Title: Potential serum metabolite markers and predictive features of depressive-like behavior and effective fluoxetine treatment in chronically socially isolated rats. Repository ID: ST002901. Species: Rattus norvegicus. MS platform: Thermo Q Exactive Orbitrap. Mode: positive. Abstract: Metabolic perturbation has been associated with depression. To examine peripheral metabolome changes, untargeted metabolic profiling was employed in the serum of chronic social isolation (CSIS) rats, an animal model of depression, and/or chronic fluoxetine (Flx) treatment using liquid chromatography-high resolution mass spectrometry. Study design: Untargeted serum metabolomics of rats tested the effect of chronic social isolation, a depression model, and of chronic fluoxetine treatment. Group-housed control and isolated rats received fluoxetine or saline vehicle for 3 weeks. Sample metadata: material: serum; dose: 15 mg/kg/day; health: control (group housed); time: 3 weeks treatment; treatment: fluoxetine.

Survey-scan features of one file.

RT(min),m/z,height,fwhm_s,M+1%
7.54,195.1224,1.6e5,73,-
7.54,109.5213,1.0e5,70,-
7.54,810.5254,9.0e4,13,74
7.54,180.9893,8.7e4,70,-
7.60,84.0806,1.2e6,23,-
7.60,229.1178,1.0e6,13,-
7.60,459.2494,4.2e5,23,33
7.60,332.2427,3.1e5,13,-
7.60,184.1329,2.3e5,16,-
7.60,194.1171,1.6e5,59,-
7.60,371.1438,1.5e5,16,-
7.60,441.2391,1.5e5,16,-
7.60,125.0707,1.1e5,53,-
7.60,220.0996,1.1e5,26,-
7.60,152.0703,1.0e5,36,-
7.60,790.5560,8.2e4,13,-
7.60,210.1120,7.9e4,23,-
7.60,109.0222,7.6e4,53,-
7.60,170.1172,7.4e4,43,-
7.60,226.1068,7.1e4,23,-
7.60,109.0758,6.7e4,13,-
7.60,287.2361,6.1e4,20,-
7.60,76.0392,4.7e4,139,-
7.60,169.0968,4.3e4,26,-
7.60,110.0599,4.0e4,33,-
7.60,197.1029,3.3e4,13,-
7.60,152.1069,3.2e4,13,-
7.60,89.0707,2.6e4,23,-
7.65,476.2759,6.0e5,23,25
7.65,200.1276,5.3e5,13,-
7.65,130.1588,4.5e5,63,-
7.65,123.0852,3.1e5,66,-
7.65,156.0652,2.3e5,26,-
7.65,302.1952,2.0e5,26,-
7.65,190.1433,1.8e5,13,-
7.65,417.2386,1.6e5,16,-
7.65,111.0200,1.3e5,50,-
7.65,83.0810,1.0e5,43,-
7.65,89.5063,1.0e5,13,-
7.65,180.1016,9.5e4,63,-
7.65,223.1067,8.8e4,13,-
7.65,127.0863,8.3e4,36,-
7.65,428.2759,6.7e4,13,-
7.65,240.1055,6.5e4,43,-
7.65,179.1175,5.4e4,20,-
7.65,214.1433,5.3e4,43,-
7.65,98.9840,5.2e4,23,-
7.65,144.1381,3.8e4,23,-
7.65,260.1123,3.8e4,16,-
7.65,391.2831,3.8e4,60,-
7.65,133.0987,3.4e4,23,-
7.71,110.0198,1.3e6,53,-
7.71,204.0862,1.2e6,10,-
7.71,128.0703,8.3e5,13,-
7.71,123.0550,8.1e5,63,7
7.71,222.0967,7.4e5,13,-
7.71,186.0757,6.4e5,13,-
7.71,156.1016,5.6e5,13,-
7.71,138.0547,5.1e5,13,-
7.71,144.0652,4.7e5,13,-
7.71,311.1591,3.8e5,13,-
7.71,264.1257,3.1e5,13,-
7.71,259.9297,2.8e5,13,-
7.71,257.9315,2.7e5,13,-
7.71,435.2496,2.2e5,16,-
7.71,168.0651,1.4e5,16,-
7.71,218.9031,1.4e5,13,-
7.71,110.5215,1.4e5,43,-
7.71,94.0650,1.2e5,20,-
7.71,142.0860,1.2e5,26,-
7.71,216.9051,1.2e5,13,-
7.71,225.1592,1.1e5,16,-
7.71,393.2386,8.7e4,20,-
7.71,129.1020,8.4e4,63,-
7.71,205.0168,8.4e4,59,-
7.71,180.0652,7.3e4,26,-
7.71,60.0558,7.2e4,49,-
7.71,126.0660,6.8e4,13,-
7.71,120.0653,5.3e4,59,-
7.71,186.9806,4.3e4,23,-
7.71,131.0900,3.6e4,13,-
7.76,150.0579,5.2e5,33,-
7.76,73.0759,4.3e5,13,-
7.76,105.0421,2.3e5,56,-
7.76,132.5310,6.2e4,46,-
7.76,96.0441,4.6e4,23,-
7.76,83.1091,3.4e4,26,-
7.81,158.1172,4.0e5,16,-
7.81,188.1276,3.8e5,20,-
7.81,176.0736,3.6e5,16,-
7.81,130.1224,3.3e5,20,-
7.81,304.1745,2.9e5,10,-
7.81,171.1488,2.0e5,63,-
7.81,85.0668,1.9e5,16,-
7.81,256.2991,1.2e5,66,-
7.81,130.0649,5.1e4,23,-
7.87,462.2965,1.4e6,10,-
7.87,371.3254,7.4e5,13,17
7.87,263.0949,2.9e5,16,-
7.87,218.1723,2.8e5,20,-
7.87,83.0681,2.5e5,23,-
7.87,361.2723,2.4e5,26,-
7.87,100.1109,2.1e5,13,-
7.87,106.0524,5.8e4,63,-
7.87,82.0526,5.5e4,213,-
7.87,112.0754,5.2e4,60,-
7.92,84.0805,1.3e6,13,7
7.92,159.0647,1.2e6,13,-
7.92,126.0546,5.0e5,17,-
7.92,138.9950,5.0e5,56,-
7.92,102.1275,4.4e5,59,-
7.92,339.2879,2.8e5,13,-
7.92,566.4350,2.6e5,17,-
7.92,143.1176,2.4e5,16,-
7.92,184.9851,1.6e5,56,-
7.92,89.5064,1.1e5,30,-
7.92,223.9878,9.2e4,63,-
7.92,162.1119,8.1e4,13,-
7.92,183.0096,7.4e4,30,-
7.92,82.0416,7.0e4,50,-
7.92,145.9851,6.7e4,63,-
7.92,75.0997,6.1e4,63,-
7.92,328.3202,5.2e4,20,-
7.98,102.0659,1.5e6,17,-
7.98,526.2913,1.5e6,10,29
7.98,343.2942,1.4e6,13,16
7.98,528.3076,7.2e5,10,-
7.98,638.3280,6.9e5,13,31
7.98,603.2903,6.0e5,10,-
7.98,621.3008,4.2e5,13,-
7.98,159.1123,4.2e5,13,-
7.98,337.2726,4.0e5,20,-
7.98,504.3064,3.9e5,13,-
7.98,267.1693,3.5e5,20,-
7.98,162.0546,3.5e5,13,-
7.98,101.0707,3.5e5,43,-
7.98,67.0417,3.4e5,176,-
7.98,146.1168,3.2e5,10,-
7.98,530.3228,2.9e5,10,-
7.98,240.2309,2.9e5,20,-
7.98,186.0582,2.7e5,17,-
7.98,211.1440,2.5e5,13,-
7.98,139.9876,1.8e5,63,-
7.98,161.1300,1.4e5,13,-
7.98,79.0414,8.9e4,56,-
7.98,208.1325,8.1e4,20,-
7.98,137.9871,8.0e4,46,-
7.98,125.1071,8.0e4,59,-
7.98,97.0758,6.9e4,53,-
7.98,115.0751,6.3e4,53,-
7.98,151.0613,5.4e4,59,-
7.98,181.0968,5.4e4,33,-
7.98,133.0632,4.5e4,36,-
7.98,113.0706,3.6e4,26,-
8.03,341.3037,1.2e6,20,19
8.03,313.2724,7.2e5,23,-
8.03,618.3594,5.3e5,13,-
8.03,114.0659,3.1e5,36,-
8.03,138.0546,2.9e5,17,-
8.03,130.5331,1.7e5,53,-
8.03,83.0546,1.6e5,30,-
8.03,129.1383,1.6e5,20,-
8.03,140.0104,9.3e4,30,-
8.03,169.9769,7.0e4,43,-
8.03,139.0863,6.1e4,33,-
8.03,146.0808,5.9e4,30,-
8.09,146.9800,5.8e5,30,-
8.09,452.2759,5.7e5,13,22
8.09,197.0006,3.1e5,33,-
8.09,224.0112,2.9e5,43,-
8.09,110.0598,2.5e5,13,-
8.09,141.1132,2.2e5,46,-
8.09,85.0758,1.9e5,20,-
8.09,131.5333,1.4e5,53,-
8.09,124.0998,8.6e4,70,-
8.09,157.0056,8.3e4,43,-
8.09,151.0963,6.9e4,59,-
8.09,136.9997,3.5e4,27,-
8.15,466.3281,1.2e6,10,-
8.15,139.1188,8.5e5,66,-
8.15,174.1259,3.6e5,10,-
8.15,155.1175,2.6e5,13,-
8.15,134.0961,2.5e5,20,-
8.15,288.1795,1.8e5,17,-
8.15,181.0140,1.6e5,53,-
8.15,196.0163,1.5e5,56,-
8.15,181.9879,1.5e5,73,-
8.15,120.0554,1.3e5,246,-
8.15,141.9830,9.6e4,26,-
8.15,141.9579,9.3e4,30,-
8.15,225.0864,7.9e4,13,-
8.15,133.0611,5.3e4,50,-
8.20,820.5820,1.6e6,10,-
8.20,102.0660,1.3e6,20,-
8.20,83.0633,1.2e6,30,-
8.20,842.5881,4.8e5,10,-
8.20,69.0447,2.9e5,46,-
8.20,547.2849,2.8e5,33,-
8.20,83.0519,2.3e5,56,-
8.26,824.6132,1.4e6,10,-
8.26,822.6340,2.9e5,14,-
8.26,226.0116,5.8e4,20,-
8.32,768.5514,1.5e6,10,-
8.32,822.5615,1.4e6,10,49
8.32,815.6315,8.5e5,13,-
8.32,770.5656,5.3e5,10,-
8.37,246.1231,8.6e5,10,-
8.37,84.5075,5.6e5,13,-
8.37,87.3973,4.0e5,17,-
8.37,184.0727,3.8e5,17,-
8.37,91.9493,2.6e5,27,-
8.37,184.0645,1.7e5,17,-
8.43,207.1123,1.4e6,10,-
8.43,168.0927,1.2e6,13,-
8.43,168.0899,1.2e6,17,-
8.43,748.5812,1.1e6,13,51
8.43,104.0995,4.6e5,13,-
8.43,718.5717,4.6e5,13,64
8.43,140.0800,3.4e5,13,-
8.48,706.5358,1.3e6,10,-
8.48,104.1021,1.0e6,16,-
8.48,106.1110,9.7e5,13,-
8.54,720.5871,1.6e6,13,40
8.54,842.5873,9.3e5,16,58
8.54,205.1203,7.2e5,10,-
8.54,840.5712,6.9e5,13,55
8.54,838.5562,6.1e5,13,61
8.54,102.0911,4.2e5,20,-
8.54,796.5441,3.8e5,16,-
8.54,145.0490,2.8e5,16,-
8.54,104.1007,2.6e5,20,-
8.54,342.3356,1.4e5,33,-
8.54,820.5422,1.3e5,20,-
8.59,856.5665,1.1e6,13,57
8.59,148.1327,9.8e5,13,-
8.59,144.1016,9.0e5,13,-
8.59,204.1326,8.7e5,13,-
8.59,546.2812,8.5e5,33,-
8.59,790.5555,6.7e5,10,-
8.59,828.5357,6.5e5,10,-
8.59,165.1260,5.6e5,10,-
8.59,854.5521,5.5e5,13,73
8.59,812.5406,4.6e5,13,-
8.64,146.0596,1.5e6,10,-
8.64,173.1279,1.1e6,13,-
8.64,120.0440,6.9e5,10,-
8.64,143.1176,5.9e5,23,-
8.64,874.5765,4.3e5,20,52
8.64,872.5585,2.8e5,16,-
8.64,124.0391,1.6e5,198,-
8.64,294.1537,1.3e5,26,-
8.64,174.1276,1.2e5,53,-
8.64,85.0839,8.7e4,33,-
8.70,67.0416,4.1e5,110,-
8.70,70.0650,3.4e5,13,-
8.70,846.5443,2.9e5,20,69
8.70,127.0121,1.3e5,33,-
8.75,207.0564,4.4e5,36,-
8.75,74.0963,4.3e5,39,-
8.75,69.0447,4.2e5,16,-
8.75,125.0149,4.1e5,36,-
8.75,372.2372,3.7e5,13,-
8.75,179.0619,1.7e5,43,-
8.75,109.0222,1.1e5,29,-
8.75,89.5064,7.2e4,33,-
8.81,82.0649,9.3e5,10,-
8.81,80.0493,9.2e5,10,-
8.81,160.1328,6.2e5,13,-
8.81,200.1276,2.5e5,20,-
8.81,841.7127,2.2e5,10,-
8.81,79.0415,1.6e5,16,-
8.81,87.0437,1.5e5,16,-
8.81,168.0385,1.1e5,56,-
8.81,110.5215,8.1e4,20,-
8.86,783.6345,1.6e6,13,51
8.86,60.0445,1.1e6,43,-
8.86,759.6337,8.9e5,13,59
8.86,757.6194,8.5e5,10,-
8.86,154.9897,7.5e5,29,-
8.86,827.6968,4.8e5,16,-
8.86,166.0413,3.7e5,43,-
8.86,773.6490,3.0e5,13,-
8.86,180.0215,2.9e5,16,-
8.86,781.6179,2.3e5,13,-
8.86,139.9877,1.9e5,33,-
8.92,729.5877,1.3e6,13,-
8.92,162.0758,1.5e5,39,-
8.97,60.0445,1.1e6,13,-
8.97,220.0880,1.7e5,68,-
8.97,98.0597,8.0e4,16,-
9.03,606.4475,1.3e6,10,-
9.03,255.1331,7.2e5,10,-
9.03,60.4801,6.6e5,20,-
9.03,237.1226,6.2e5,13,-
9.03,114.0910,1.9e5,33,-
9.08,223.1071,7.0e5,10,-
9.08,140.0104,3.1e5,16,-
9.08,124.9990,3.0e5,20,-
9.08,98.9839,1.7e5,20,-
9.08,83.0800,1.4e5,46,-
9.14,536.3704,1.5e6,20,-
9.14,131.0908,1.0e6,16,-
9.14,542.3234,1.0e6,13,24
9.14,83.0573,9.0e5,16,-
9.14,130.5869,4.1e5,10,-
9.14,504.3441,3.4e5,16,-
9.14,71.0713,1.7e5,16,-
9.14,83.0676,1.6e5,52,-
9.19,508.3389,1.5e6,16,21
9.19,130.3338,1.7e5,13,-
9.19,86.0938,1.4e5,16,-
9.19,71.0706,9.1e4,20,-
9.25,124.0831,1.4e6,13,-
9.25,102.0548,8.5e5,13,-
9.25,155.0684,8.1e5,20,-
9.25,109.0631,7.8e5,10,-
9.25,478.3276,7.7e5,16,-
9.25,158.0676,7.5e5,10,-
9.25,124.3339,4.4e5,13,-
9.25,103.0864,2.7e5,13,-
9.25,179.1175,2.3e5,10,-
9.25,166.0613,1.0e5,23,-
9.36,90.0911,9.8e5,13,-
9.36,189.1230,3.7e5,10,-
9.36,584.3332,3.2e5,13,-
9.36,131.0813,2.8e5,23,-
9.36,141.1019,1.5e5,23,-
9.36,83.0681,7.8e4,36,-
9.41,512.3335,1.5e6,10,23
9.41,380.2549,1.4e6,29,16
9.41,506.3595,1.2e6,10,23
9.41,146.1172,1.2e6,13,-
9.41,83.0576,8.6e5,36,-
9.41,204.1225,7.8e5,13,-
9.41,120.1017,7.0e5,13,-
9.41,328.1379,6.1e5,26,-
9.41,382.2703,4.9e5,26,-
9.41,64.0158,4.2e5,20,-
9.41,88.0755,3.3e5,13,-
9.41,245.1488,2.8e5,13,-
9.41,279.1330,2.7e5,23,-
9.41,111.0550,2.5e5,29,-
9.41,130.1588,2.5e5,13,-
9.41,218.1381,2.0e5,19,-
9.41,264.2677,2.0e5,23,-
9.41,538.3494,2.0e5,19,-
9.41,102.1275,1.4e5,19,-
9.41,342.3358,1.1e5,32,-
9.46,266.0738,1.2e6,13,-
9.46,168.0650,8.4e5,13,-
9.46,129.1019,5.9e5,13,-
9.46,310.1272,2.4e5,22,-
9.46,120.0654,1.7e5,23,-
9.46,70.0649,1.4e5,32,-
9.52,378.1592,6.9e5,16,-
9.52,144.0650,5.0e5,13,-
9.52,221.0915,4.5e5,13,-
9.52,74.0599,4.5e5,13,-
9.52,94.0523,3.0e5,448,-
9.52,357.1055,2.4e5,13,-
9.52,127.0386,2.3e5,19,-
9.52,359.1025,2.1e5,13,-
9.52,171.1487,1.8e5,68,-
9.57,102.0911,1.2e6,16,-
9.57,180.0862,1.1e6,16,-
9.57,145.0490,3.4e5,16,-
9.57,88.0503,1.6e5,16,-
9.62,213.9822,1.3e6,16,-
9.62,80.0493,1.3e6,16,-
9.62,249.0079,1.2e6,19,-
9.62,172.9560,1.1e6,16,-
9.62,64.0158,1.0e6,13,-
9.62,576.3276,8.2e5,9,-
9.62,758.5649,5.2e5,13,48
9.62,159.0911,4.1e5,29,-
9.62,203.0519,3.5e5,13,-
9.62,786.5973,3.2e5,26,39
9.62,133.0605,3.2e5,19,-
9.62,552.3279,3.0e5,13,-
9.62,142.0859,3.0e5,26,-
9.62,810.5978,2.7e5,22,60
9.62,290.1224,2.5e5,26,-
9.62,367.1486,2.5e5,45,-
9.62,230.1378,2.3e5,26,-
9.62,760.5770,2.2e5,19,-
9.62,125.1063,1.9e5,22,-
9.62,297.1433,1.8e5,29,-
9.62,280.1379,1.4e5,29,-
9.62,600.3273,1.4e5,13,-
9.62,784.5789,1.3e5,19,-
9.62,79.0415,1.1e5,29,-
9.62,225.0863,1.0e5,81,-
9.62,240.0780,6.9e4,26,-
9.62,76.0392,6.8e4,32,-
9.68,76.0755,7.6e5,22,-
9.68,126.0660,3.5e5,19,-
9.68,114.0911,3.4e5,19,-
9.68,146.0807,2.2e5,39,-
9.73,119.0159,1.5e6,13,-
9.73,136.0424,1.3e6,13,-
